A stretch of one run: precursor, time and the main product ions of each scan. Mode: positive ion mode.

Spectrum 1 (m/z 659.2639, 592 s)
226.945; 908 | 388.850; 605 | 471.110; 999 | 508.195; 715 | 525.835; 715 | 555.242; 660 | 599.258; 889 | 599.304; 788 | 627.246; 559 | 641.271; 651

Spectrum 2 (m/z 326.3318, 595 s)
200.202; 156 | 232.975; 128 | 243.881; 131 | 245.874; 118 | 256.264; 999 | 257.272; 126 | 281.184; 116 | 288.064; 136 | 310.315; 121 | 324.198; 136

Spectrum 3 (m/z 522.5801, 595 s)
210.106; 640 | 235.125; 472 | 269.954; 505 | 270.310; 999 | 307.094; 516 | 320.862; 898 | 329.248; 460 | 333.345; 528 | 508.413; 483 | 519.365; 528

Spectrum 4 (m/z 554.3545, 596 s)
144.081; 490 | 163.105; 372 | 216.917; 392 | 221.135; 441 | 270.311; 362 | 336.248; 470 | 500.763; 460 | 536.951; 372 | 543.895; 559 | 552.407; 999

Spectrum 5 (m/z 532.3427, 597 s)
187.083; 523 | 252.883; 523 | 318.790; 511 | 329.229; 500 | 381.809; 488 | 516.459; 523 | 529.367; 743 | 529.433; 767 | 530.430; 836 | 530.527; 999

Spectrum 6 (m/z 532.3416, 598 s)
226.949; 455 | 307.223; 304 | 380.291; 297 | 453.784; 310 | 459.344; 304 | 465.223; 822 | 493.340; 322 | 529.366; 999 | 530.385; 424 | 530.524; 386

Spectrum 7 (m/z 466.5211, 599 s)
173.017; 512 | 185.010; 475 | 217.034; 670 | 241.114; 524 | 242.287; 829 | 329.249; 999 | 341.203; 987 | 362.668; 512 | 382.226; 536 | 398.233; 573

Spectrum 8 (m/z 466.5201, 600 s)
128.959; 539 | 184.889; 999 | 270.325; 617 | 315.283; 572 | 329.245; 954 | 369.169; 539 | 386.829; 561 | 397.236; 864 | 431.763; 606 | 464.252; 539

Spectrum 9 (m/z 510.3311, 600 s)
226.960; 272 | 232.129; 292 | 270.279; 298 | 359.240; 298 | 374.230; 285 | 421.996; 311 | 449.785; 253 | 472.124; 272 | 472.721; 292 | 508.583; 999

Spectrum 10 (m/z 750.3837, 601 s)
396.887; 36 | 693.347; 70 | 695.356; 48 | 709.254; 33 | 709.381; 999 | 710.384; 372 | 711.384; 594 | 712.383; 214 | 713.386; 50 | 746.854; 55

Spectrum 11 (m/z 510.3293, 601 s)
116.060; 314 | 158.965; 276 | 254.136; 408 | 256.265; 320 | 329.259; 320 | 358.282; 327 | 373.214; 302 | 465.465; 314 | 472.110; 289 | 508.584; 999

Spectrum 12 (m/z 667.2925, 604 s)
226.950; 792 | 362.930; 660 | 465.221; 686 | 549.285; 917 | 552.305; 652 | 566.294; 999 | 593.278; 785 | 599.429; 925 | 649.299; 751 | 664.938; 628

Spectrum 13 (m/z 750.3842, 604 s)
226.949; 70 | 653.312; 66 | 693.347; 146 | 709.381; 999 | 710.383; 405 | 711.378; 447 | 711.473; 50 | 712.381; 192 | 713.385; 117 | 746.653; 52

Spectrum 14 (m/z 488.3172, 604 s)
111.117; 999 | 158.959; 883 | 164.075; 720 | 184.896; 743 | 211.068; 511 | 352.902; 500 | 468.846; 557 | 472.339; 662 | 485.116; 592 | 485.352; 488

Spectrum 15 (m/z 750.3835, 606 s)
226.957; 32 | 495.362; 34 | 693.351; 112 | 694.362; 61 | 695.349; 59 | 709.380; 999 | 710.382; 398 | 711.380; 543 | 712.376; 245 | 750.386; 35

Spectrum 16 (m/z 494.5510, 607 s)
144.073; 324 | 226.951; 999 | 242.280; 670 | 270.316; 390 | 362.975; 285 | 428.356; 252 | 437.258; 324 | 492.279; 269 | 492.554; 357 | 492.782; 296

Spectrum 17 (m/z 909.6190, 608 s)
47.033; 523 | 158.965; 476 | 226.953; 999 | 432.075; 569 | 487.090; 488 | 566.891; 651 | 641.774; 500 | 649.720; 500 | 702.877; 662 | 770.569; 500

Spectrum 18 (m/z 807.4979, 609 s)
226.952; 395 | 301.088; 534 | 373.106; 604 | 385.181; 351 | 387.130; 351 | 497.306; 999 | 569.328; 633 | 789.508; 556 | 790.518; 424 | 805.510; 380

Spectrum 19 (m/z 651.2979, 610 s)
459.233; 432 | 478.266; 410 | 504.246; 567 | 549.285; 488 | 559.271; 999 | 560.273; 797 | 561.282; 696 | 587.262; 404 | 633.299; 511 | 635.301; 382

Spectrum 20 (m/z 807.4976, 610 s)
185.041; 313 | 373.107; 463 | 497.305; 613 | 569.325; 999 | 583.347; 309 | 613.379; 296 | 640.413; 345 | 681.446; 305 | 721.435; 333 | 789.511; 650

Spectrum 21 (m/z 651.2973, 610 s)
503.240; 308 | 531.252; 229 | 549.282; 275 | 551.302; 244 | 559.270; 999 | 560.271; 803 | 579.293; 258 | 587.265; 327 | 588.272; 416 | 633.311; 607

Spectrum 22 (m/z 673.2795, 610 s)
313.278; 322 | 556.919; 322 | 599.250; 919 | 600.260; 429 | 601.284; 328 | 609.253; 335 | 612.138; 375 | 627.256; 999 | 655.295; 369 | 656.275; 355

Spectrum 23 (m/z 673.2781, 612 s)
226.951; 851 | 313.267; 562 | 515.250; 473 | 519.363; 829 | 536.772; 496 | 599.263; 999 | 600.270; 636 | 627.252; 785 | 628.258; 562 | 670.576; 526

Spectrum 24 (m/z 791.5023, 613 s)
158.964; 527 | 217.087; 363 | 226.952; 999 | 294.935; 406 | 362.925; 454 | 373.182; 569 | 467.376; 382 | 494.559; 436 | 497.303; 539 | 535.291; 593

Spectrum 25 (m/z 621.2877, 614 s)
146.116; 318 | 459.218; 363 | 460.229; 374 | 461.250; 281 | 520.249; 269 | 533.249; 281 | 534.262; 273 | 561.286; 999 | 562.285; 483 | 593.271; 498

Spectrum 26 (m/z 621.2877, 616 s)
146.118; 380 | 404.909; 269 | 459.217; 416 | 460.224; 477 | 461.229; 335 | 534.258; 335 | 561.287; 999 | 562.286; 416 | 563.289; 614 | 619.439; 472

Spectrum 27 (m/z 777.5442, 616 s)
133.984; 516 | 226.947; 999 | 285.244; 606 | 305.170; 752 | 336.927; 505 | 360.972; 516 | 495.564; 539 | 653.396; 471 | 744.995; 494 | 773.355; 539

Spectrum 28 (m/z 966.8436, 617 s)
242.919; 186 | 298.965; 120 | 430.769; 115 | 430.910; 152 | 494.563; 999 | 495.301; 140 | 495.569; 322 | 496.576; 166 | 611.798; 138 | 624.765; 138

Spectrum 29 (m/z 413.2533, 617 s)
109.101; 411 | 171.007; 291 | 194.196; 310 | 301.142; 411 | 320.865; 310 | 409.193; 297 | 410.414; 360 | 410.470; 999 | 411.316; 310 | 411.477; 632

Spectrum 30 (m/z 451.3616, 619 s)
177.097; 555 | 226.955; 999 | 239.236; 666 | 337.304; 569 | 381.289; 916 | 383.317; 694 | 413.265; 596 | 449.207; 583 | 449.240; 777 | 449.371; 929

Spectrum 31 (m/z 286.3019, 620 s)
151.151; 61 | 154.090; 55 | 189.170; 58 | 202.867; 61 | 240.135; 56 | 242.755; 55 | 266.285; 43 | 284.294; 999

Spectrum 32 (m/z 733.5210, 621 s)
158.964; 612 | 226.951; 999 | 292.919; 599 | 363.943; 787 | 412.781; 637 | 494.572; 837 | 595.403; 575 | 602.203; 625 | 644.723; 612 | 646.585; 575

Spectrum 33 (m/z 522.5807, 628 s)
184.888; 525 | 226.954; 560 | 270.318; 912 | 320.865; 289 | 330.853; 318 | 388.849; 381 | 433.661; 266 | 506.511; 369 | 520.320; 266 | 520.578; 999

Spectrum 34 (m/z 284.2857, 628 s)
97.096; 562 | 149.020; 562 | 215.883; 546 | 243.881; 999 | 244.877; 624 | 266.291; 687 | 282.222; 656 | 282.274; 640

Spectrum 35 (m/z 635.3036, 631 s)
226.950; 785 | 362.923; 632 | 430.912; 560 | 498.903; 217 | 561.283; 999 | 562.291; 527 | 563.296; 334 | 607.292; 202 | 607.332; 169 | 633.453; 231

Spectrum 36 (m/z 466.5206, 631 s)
184.893; 999 | 242.285; 823 | 247.121; 783 | 270.323; 725 | 320.879; 862 | 353.814; 764 | 380.876; 980 | 401.243; 901 | 424.151; 725 | 464.373; 725

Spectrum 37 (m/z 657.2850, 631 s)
226.952; 999 | 250.884; 666 | 252.874; 624 | 253.868; 610 | 320.866; 874 | 358.788; 777 | 469.196; 888 | 524.815; 888 | 639.475; 597 | 652.847; 597

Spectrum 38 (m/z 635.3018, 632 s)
158.963; 518 | 226.949; 779 | 362.921; 999 | 430.915; 510 | 431.910; 298 | 461.235; 328 | 561.284; 614 | 562.293; 390 | 598.911; 315 | 633.451; 564

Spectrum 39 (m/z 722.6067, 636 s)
226.952; 252 | 248.163; 139 | 300.290; 131 | 447.904; 119 | 460.398; 999 | 461.395; 245 | 685.432; 341 | 718.842; 121 | 719.497; 136 | 720.504; 151

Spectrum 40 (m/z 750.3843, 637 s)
226.952; 28 | 521.223; 25 | 653.319; 28 | 693.346; 49 | 694.341; 28 | 709.377; 999 | 710.382; 507 | 711.378; 529 | 712.379; 242 | 713.383; 36

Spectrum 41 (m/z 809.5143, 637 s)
146.117; 486 | 301.088; 967 | 373.113; 491 | 457.216; 465 | 497.309; 999 | 569.333; 529 | 625.389; 422 | 672.406; 459 | 721.445; 812 | 807.532; 561

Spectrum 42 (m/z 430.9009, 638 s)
137.132; 87 | 158.964; 222 | 184.888; 249 | 226.950; 999 | 295.102; 95 | 319.906; 101 | 343.889; 117 | 416.264; 91 | 428.303; 89 | 429.376; 129

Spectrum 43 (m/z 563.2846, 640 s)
226.954; 558 | 294.940; 270 | 362.928; 826 | 430.914; 391 | 435.256; 514 | 447.216; 462 | 461.229; 492 | 535.274; 687 | 535.299; 999 | 536.269; 612

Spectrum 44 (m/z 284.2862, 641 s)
71.053; 468 | 198.987; 645 | 245.878; 999

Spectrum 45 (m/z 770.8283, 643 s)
226.950; 999 | 269.192; 123 | 277.146; 115 | 362.922; 279 | 430.909; 628 | 475.392; 103 | 498.902; 123 | 499.896; 129 | 566.876; 127 | 645.479; 105

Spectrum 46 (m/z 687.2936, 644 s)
226.950; 488 | 509.193; 263 | 527.206; 277 | 599.256; 254 | 641.272; 211 | 642.276; 274 | 643.286; 439 | 644.283; 219 | 685.431; 999 | 685.646; 248

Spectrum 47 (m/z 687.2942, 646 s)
158.962; 245 | 226.945; 247 | 448.894; 130 | 528.204; 194 | 542.222; 388 | 543.227; 119 | 641.270; 134 | 643.280; 354 | 644.286; 198 | 685.430; 999

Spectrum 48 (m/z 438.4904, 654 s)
158.968; 657 | 163.090; 599 | 164.034; 614 | 218.930; 599 | 254.279; 685 | 356.964; 614 | 371.163; 999 | 422.351; 671 | 426.714; 628 | 436.494; 800

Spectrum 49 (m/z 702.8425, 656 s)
158.963; 254 | 226.950; 606 | 294.935; 147 | 362.927; 190 | 363.933; 109 | 430.914; 519 | 556.243; 203 | 656.307; 162 | 658.313; 186 | 701.331; 999

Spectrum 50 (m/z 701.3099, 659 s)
158.965; 405 | 226.952; 999 | 362.932; 210 | 430.913; 414 | 509.194; 164 | 556.247; 210 | 566.877; 201 | 656.295; 452 | 657.304; 348 | 658.299; 405

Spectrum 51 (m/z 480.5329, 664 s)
155.101; 632 | 226.959; 573 | 228.226; 558 | 243.940; 617 | 256.258; 676 | 284.282; 558 | 413.245; 558 | 441.282; 661 | 441.309; 999 | 478.535; 764

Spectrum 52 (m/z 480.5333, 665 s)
228.238; 999 | 229.238; 636 | 256.265; 681 | 270.294; 696 | 278.109; 636 | 324.376; 696 | 371.163; 651 | 441.296; 636 | 448.084; 696 | 476.757; 802

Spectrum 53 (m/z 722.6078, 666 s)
144.106; 120 | 149.987; 127 | 158.965; 183 | 226.952; 173 | 350.105; 132 | 385.191; 169 | 446.894; 132 | 460.399; 999 | 461.405; 303 | 685.438; 453

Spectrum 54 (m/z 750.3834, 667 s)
158.964; 90 | 226.953; 110 | 243.941; 70 | 706.280; 86 | 709.383; 999 | 710.385; 530 | 711.380; 461 | 712.387; 146 | 728.526; 77 | 746.838; 79

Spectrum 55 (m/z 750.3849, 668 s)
226.952; 384 | 294.936; 132 | 693.353; 132 | 702.860; 124 | 709.384; 999 | 710.380; 708 | 711.381; 679 | 712.378; 180 | 713.394; 132 | 748.863; 133

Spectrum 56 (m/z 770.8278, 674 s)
158.964; 255 | 226.952; 999 | 362.925; 421 | 430.913; 616 | 431.905; 99 | 498.905; 588 | 566.899; 365 | 567.901; 116 | 634.876; 283 | 704.631; 123

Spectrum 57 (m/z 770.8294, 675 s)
158.962; 392 | 226.950; 999 | 362.928; 568 | 430.912; 524 | 462.870; 144 | 498.902; 933 | 499.914; 178 | 566.891; 471 | 634.875; 192 | 707.635; 167

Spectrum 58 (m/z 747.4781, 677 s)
158.964; 125 | 226.951; 253 | 460.400; 254 | 469.285; 211 | 657.534; 142 | 709.379; 999 | 710.379; 287 | 711.382; 273 | 744.609; 423 | 745.613; 329

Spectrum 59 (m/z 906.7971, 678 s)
226.953; 999 | 362.929; 439 | 430.912; 287 | 498.903; 207 | 566.893; 232 | 634.885; 251 | 702.867; 470 | 770.856; 226 | 903.574; 431 | 904.571; 431

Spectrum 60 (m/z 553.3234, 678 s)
227.963; 111 | 257.035; 97 | 441.215; 126 | 464.524; 132 | 497.280; 999 | 498.289; 426 | 517.331; 103 | 532.479; 107 | 550.631; 256 | 551.638; 122

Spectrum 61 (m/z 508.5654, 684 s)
102.092; 379 | 226.953; 999 | 227.950; 351 | 371.163; 386 | 441.302; 530 | 454.843; 372 | 464.519; 365 | 468.998; 434 | 506.461; 475 | 506.570; 469

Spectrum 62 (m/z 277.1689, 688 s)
94.941; 227 | 169.968; 296 | 171.972; 317 | 179.120; 276 | 201.048; 283 | 222.012; 248 | 236.049; 365 | 254.062; 999 | 255.063; 324 | 275.155; 269

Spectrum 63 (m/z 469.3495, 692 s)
116.051; 227 | 172.113; 168 | 200.955; 179 | 395.158; 116 | 466.339; 122 | 466.535; 999 | 466.823; 101 | 467.282; 179 | 467.361; 98 | 467.533; 726

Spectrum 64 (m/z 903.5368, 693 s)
226.950; 999 | 362.930; 349 | 430.910; 351 | 537.250; 501 | 538.256; 497 | 565.242; 732 | 581.267; 335 | 607.251; 393 | 625.264; 624 | 626.266; 558

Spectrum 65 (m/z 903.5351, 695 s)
226.951; 999 | 430.919; 287 | 537.252; 878 | 538.256; 668 | 565.243; 758 | 566.246; 521 | 607.256; 276 | 625.264; 990 | 634.876; 339 | 770.853; 381

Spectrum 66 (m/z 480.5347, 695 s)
158.962; 647 | 175.959; 796 | 218.921; 722 | 226.953; 500 | 242.299; 703 | 246.103; 666 | 371.174; 999 | 477.300; 647 | 477.787; 944 | 478.531; 832

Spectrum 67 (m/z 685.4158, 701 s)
174.940; 533 | 219.098; 533 | 226.951; 976 | 244.928; 454 | 249.113; 465 | 323.335; 454 | 383.138; 500 | 399.318; 443 | 447.933; 999 | 616.489; 601

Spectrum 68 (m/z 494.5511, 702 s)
131.069; 78 | 158.962; 302 | 177.110; 73 | 179.052; 87 | 226.952; 999 | 270.316; 139 | 362.932; 154 | 447.775; 74 | 471.794; 142 | 492.545; 199

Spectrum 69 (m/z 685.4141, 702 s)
135.006; 460 | 226.952; 999 | 244.094; 471 | 310.922; 517 | 430.918; 735 | 463.227; 551 | 495.261; 540 | 552.617; 471 | 667.570; 483 | 682.447; 517

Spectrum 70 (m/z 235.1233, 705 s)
122.059; 999 | 135.060; 588 | 191.116; 435 | 214.893; 506 | 220.890; 470

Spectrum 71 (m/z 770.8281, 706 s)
158.965; 222 | 226.951; 999 | 362.926; 286 | 430.916; 324 | 498.900; 368 | 566.891; 311 | 634.877; 209 | 683.559; 140 | 706.630; 231 | 707.651; 120

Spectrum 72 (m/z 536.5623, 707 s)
320.869; 583 | 450.510; 625 | 471.812; 749 | 492.571; 708 | 499.260; 611 | 533.324; 860 | 533.363; 611 | 534.340; 888 | 534.567; 999 | 535.040; 749

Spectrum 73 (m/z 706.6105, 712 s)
158.964; 306 | 226.952; 634 | 294.943; 195 | 362.926; 367 | 430.911; 999 | 432.915; 203 | 498.896; 170 | 566.900; 216 | 703.455; 172 | 704.615; 552

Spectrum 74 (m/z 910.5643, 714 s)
158.963; 265 | 226.951; 999 | 227.952; 144 | 294.939; 152 | 362.928; 176 | 430.917; 110 | 498.904; 155 | 702.853; 135 | 706.639; 135 | 864.582; 110

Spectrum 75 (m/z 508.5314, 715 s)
256.266; 643 | 300.281; 435 | 371.164; 514 | 381.801; 435 | 442.321; 574 | 471.091; 722 | 474.317; 465 | 505.454; 445 | 506.256; 524 | 506.528; 999

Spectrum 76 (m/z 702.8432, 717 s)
158.965; 495 | 226.952; 999 | 362.930; 202 | 364.944; 119 | 430.909; 782 | 431.899; 126 | 431.924; 181 | 498.901; 378 | 566.877; 428 | 700.550; 159

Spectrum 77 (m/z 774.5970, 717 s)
158.962; 138 | 226.951; 460 | 362.925; 107 | 498.903; 177 | 499.896; 96 | 566.879; 129 | 706.629; 999 | 707.632; 407 | 708.641; 95 | 728.608; 79

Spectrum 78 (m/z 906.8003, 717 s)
158.963; 264 | 226.949; 999 | 430.909; 235 | 538.257; 317 | 565.244; 222 | 625.270; 192 | 634.878; 247 | 770.836; 214 | 903.553; 270 | 904.564; 245

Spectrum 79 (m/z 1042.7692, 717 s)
226.951; 999 | 294.931; 144 | 362.924; 585 | 430.910; 175 | 566.886; 208 | 702.874; 183 | 706.629; 127 | 770.861; 146 | 838.851; 133 | 974.769; 121

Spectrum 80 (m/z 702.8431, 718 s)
158.966; 259 | 226.952; 535 | 294.936; 69 | 362.926; 330 | 430.914; 999 | 498.901; 99 | 499.907; 63 | 533.469; 63 | 566.888; 277 | 700.622; 58

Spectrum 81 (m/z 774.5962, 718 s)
226.951; 235 | 430.914; 130 | 498.902; 96 | 705.618; 96 | 706.631; 999 | 707.635; 441 | 708.635; 102 | 728.600; 80 | 772.623; 141 | 772.858; 107

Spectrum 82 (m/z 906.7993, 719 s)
158.962; 154 | 226.951; 999 | 294.940; 136 | 362.925; 210 | 430.916; 132 | 538.248; 170 | 702.858; 197 | 770.853; 152 | 903.559; 170 | 904.563; 217

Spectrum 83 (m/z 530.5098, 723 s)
158.964; 158 | 226.952; 999 | 230.931; 118 | 353.122; 107 | 362.926; 154 | 430.914; 175 | 466.318; 113 | 511.374; 120 | 527.317; 173 | 528.551; 237

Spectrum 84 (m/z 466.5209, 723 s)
158.965; 469 | 172.114; 457 | 226.960; 999 | 297.339; 481 | 353.814; 541 | 362.921; 445 | 396.996; 421 | 432.770; 565

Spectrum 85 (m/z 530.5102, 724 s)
158.965; 313 | 226.950; 999 | 294.328; 94 | 362.936; 178 | 483.150; 105 | 491.392; 96 | 496.315; 96 | 527.817; 88 | 528.215; 107 | 528.549; 182

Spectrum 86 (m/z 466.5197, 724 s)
158.965; 850 | 226.952; 510 | 265.966; 701 | 328.920; 871 | 347.213; 808 | 369.164; 829 | 430.836; 999 | 464.456; 786

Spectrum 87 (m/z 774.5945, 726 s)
158.964; 81 | 226.950; 168 | 227.958; 85 | 498.307; 76 | 498.899; 139 | 706.632; 999 | 707.637; 481 | 708.636; 187 | 728.607; 72 | 729.620; 82

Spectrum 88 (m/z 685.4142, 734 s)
226.952; 650 | 227.953; 536 | 264.270; 577 | 282.278; 771 | 300.289; 999 | 430.913; 601 | 566.890; 528 | 648.644; 658 | 666.638; 966 | 667.645; 853

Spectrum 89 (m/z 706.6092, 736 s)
226.951; 291 | 430.912; 341 | 495.264; 999 | 496.268; 350 | 498.900; 305 | 551.325; 729 | 552.331; 394 | 607.386; 513 | 663.452; 936 | 664.452; 649

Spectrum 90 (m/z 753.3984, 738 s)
140.063; 78 | 158.963; 95 | 174.938; 73 | 685.431; 999 | 686.434; 408 | 687.432; 210 | 709.377; 241 | 710.371; 160 | 711.373; 97 | 749.633; 131

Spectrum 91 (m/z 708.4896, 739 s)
383.139; 91 | 439.204; 168 | 495.264; 999 | 496.267; 348 | 551.324; 609 | 607.390; 116 | 663.449; 506 | 664.455; 289 | 665.458; 97 | 706.627; 244

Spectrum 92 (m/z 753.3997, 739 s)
498.426; 49 | 685.433; 999 | 686.437; 369 | 687.439; 79 | 693.345; 53 | 709.380; 81 | 710.374; 89 | 711.397; 73 | 749.652; 118 | 750.644; 98

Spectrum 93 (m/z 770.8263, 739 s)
108.079; 121 | 158.966; 126 | 226.951; 999 | 228.957; 134 | 362.921; 254 | 430.912; 452 | 498.896; 317 | 566.886; 232 | 634.863; 108 | 706.626; 457

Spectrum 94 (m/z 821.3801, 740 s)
140.052; 78 | 145.080; 77 | 161.106; 196 | 162.116; 81 | 164.140; 88 | 226.951; 217 | 525.864; 93 | 685.433; 999 | 686.437; 469 | 687.414; 90

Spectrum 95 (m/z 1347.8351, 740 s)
226.947; 81 | 430.914; 139 | 498.895; 92 | 634.870; 49 | 635.901; 44 | 685.431; 999 | 686.438; 406 | 687.441; 228 | 707.632; 60 | 1329.031; 43

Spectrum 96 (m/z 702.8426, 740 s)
158.965; 248 | 226.951; 648 | 345.151; 122 | 362.924; 359 | 430.911; 999 | 431.918; 154 | 495.268; 314 | 498.900; 274 | 551.327; 208 | 663.450; 246

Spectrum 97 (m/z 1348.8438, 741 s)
226.953; 214 | 362.416; 64 | 498.901; 91 | 634.887; 84 | 665.483; 68 | 685.431; 999 | 686.439; 572 | 687.438; 113 | 1178.775; 69 | 1346.678; 84

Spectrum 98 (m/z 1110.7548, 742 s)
226.948; 644 | 362.927; 322 | 430.913; 999 | 452.519; 139 | 566.892; 220 | 702.858; 294 | 838.836; 258 | 906.828; 131 | 974.819; 203 | 1042.784; 175

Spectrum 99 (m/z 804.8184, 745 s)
71.999; 103 | 146.118; 999 | 147.121; 221 | 158.964; 106 | 226.954; 475 | 294.942; 144 | 362.925; 228 | 430.909; 197 | 566.883; 101 | 634.887; 136

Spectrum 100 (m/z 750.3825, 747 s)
226.954; 124 | 460.402; 221 | 461.407; 176 | 685.430; 130 | 709.385; 999 | 710.387; 462 | 711.387; 655 | 712.395; 341 | 748.651; 244 | 748.861; 115

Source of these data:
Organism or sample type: Cyanobacteria
Instrument: maXis
Preparation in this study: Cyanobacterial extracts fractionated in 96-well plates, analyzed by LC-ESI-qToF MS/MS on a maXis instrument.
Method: LC-ESI-qToF MS/MS, maXis
Title: Cyanobacteria
MassIVE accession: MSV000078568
